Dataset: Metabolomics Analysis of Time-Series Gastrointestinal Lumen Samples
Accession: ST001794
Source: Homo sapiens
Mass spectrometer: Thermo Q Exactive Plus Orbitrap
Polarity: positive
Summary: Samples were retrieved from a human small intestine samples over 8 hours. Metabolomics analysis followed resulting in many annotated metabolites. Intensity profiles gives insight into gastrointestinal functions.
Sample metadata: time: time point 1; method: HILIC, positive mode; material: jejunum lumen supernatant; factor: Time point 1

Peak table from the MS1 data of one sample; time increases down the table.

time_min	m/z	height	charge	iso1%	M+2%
9.91	335.075	1.9e5	-	-	-
9.91	214.034	6.6e5	1	11	-
9.91	119.090	1.9e5	-	-	-
9.91	494.813	1.4e5	-	-	-
9.92	83.061	6.1e5	-	-	-
9.92	447.739	1.7e5	-	-	-
9.93	60.045	7.5e5	-	-	-
9.93	115.123	5.7e5	-	-	-
9.93	114.092	5.2e5	-	-	-
9.94	75.100	1.0e6	-	-	-
9.94	142.004	2.1e5	-	-	-
9.95	78.042	1.4e5	-	-	-
9.96	83.061	6.1e5	-	-	-
9.96	214.957	1.4e5	-	-	-
9.96	116.107	6.9e5	-	-	-
9.97	139.123	1.3e6	-	-	-
9.97	75.100	1.1e6	-	-	-
9.97	115.123	7.7e5	-	-	-
9.97	214.030	5.7e5	-	-	-
9.97	142.948	1.6e5	-	-	-
9.98	262.141	1.7e5	-	-	-
9.98	214.068	2.1e5	-	-	-
9.99	88.112	6.3e5	-	-	-
9.99	83.061	5.9e5	-	-	-
9.99	122.097	6.9e5	-	-	-
9.99	115.123	6.9e5	-	-	-
10.01	214.032	6.4e5	-	-	-
10.01	95.049	5.9e5	-	-	-
10.01	214.144	4.7e5	-	-	-
10.01	245.057	6.4e5	-	-	-
10.01	267.039	1.8e5	-	-	-
10.02	115.123	7.2e5	-	-	-
10.03	241.032	4.8e5	-	-	-
10.03	538.780	2.0e5	2	57	-
10.03	263.014	1.6e5	-	-	-
10.04	95.049	5.8e5	-	-	-
10.05	101.079	4.3e5	-	-	-
10.05	122.097	7.5e5	-	-	-
10.05	135.102	5.2e5	-	-	-
10.05	214.150	4.0e5	-	-	-
10.06	142.939	2.8e5	-	-	-
10.06	309.167	1.4e5	-	-	-
10.09	83.061	5.6e5	-	-	-
10.10	118.066	1.7e6	-	-	-
10.10	102.128	1.5e6	-	-	-
10.10	128.020	7.1e5	-	-	-
10.10	116.107	6.7e5	-	-	-
10.10	202.998	1.4e5	-	-	-
10.11	214.100	1.1e6	-	-	-
10.11	115.123	6.5e5	-	-	-
10.11	214.150	5.0e5	-	-	-
10.11	152.036	4.2e5	-	-	-
10.11	111.010	3.9e5	-	-	-
10.12	122.097	7.1e5	1	16	-
10.12	169.046	3.8e5	-	-	-
10.12	265.016	3.0e5	-	-	-
10.12	242.001	2.4e5	1	17	-
10.12	82.537	2.2e5	-	-	-
10.12	146.030	1.5e5	-	-	-
10.13	111.092	1.6e6	-	-	-
10.13	102.128	1.5e6	-	-	-
10.13	75.100	1.1e6	-	-	-
10.13	214.030	5.9e5	-	-	-
10.13	214.109	2.8e5	-	-	-
10.13	223.989	1.6e5	-	-	-
10.14	114.092	5.2e5	-	-	-
10.14	140.962	1.3e5	-	-	-
10.14	128.020	1.9e6	-	-	-
10.14	95.049	6.1e5	-	-	-
10.14	214.113	1.9e5	-	-	-
10.19	84.960	5.1e5	-	-	-
10.19	214.071	3.3e5	-	-	-
10.19	91.095	1.5e5	-	-	-
10.20	214.144	3.7e5	-	-	-
10.21	111.092	1.6e6	-	-	-
10.21	214.037	2.5e5	-	-	-
10.24	139.123	1.1e6	-	-	-
10.24	214.030	5.6e5	-	-	-
10.25	95.049	6.5e5	-	-	-
10.25	78.042	1.4e5	-	-	-
10.25	84.960	5.7e5	-	-	-
10.27	60.045	8.1e5	-	-	-
10.27	198.177	1.9e5	1	24	-
10.27	111.092	1.6e6	-	-	-
10.27	88.112	6.3e5	-	-	-
10.28	75.100	8.3e5	-	-	-
10.28	214.147	7.0e5	-	-	-
10.30	214.034	6.3e5	-	-	-
10.30	214.116	1.6e5	-	-	-
10.30	102.128	1.3e6	-	-	-
10.30	83.061	4.8e5	-	-	-
10.31	214.958	2.0e5	-	-	-
10.31	213.228	1.7e5	-	-	-
10.32	84.960	7.7e5	-	-	-
10.32	214.037	4.2e5	-	-	-
10.32	78.042	1.6e5	-	-	-
10.33	214.064	1.8e5	-	-	-
10.34	116.107	6.8e5	-	-	-
10.35	102.128	1.5e6	-	-	-
10.35	83.061	4.9e5	-	-	-
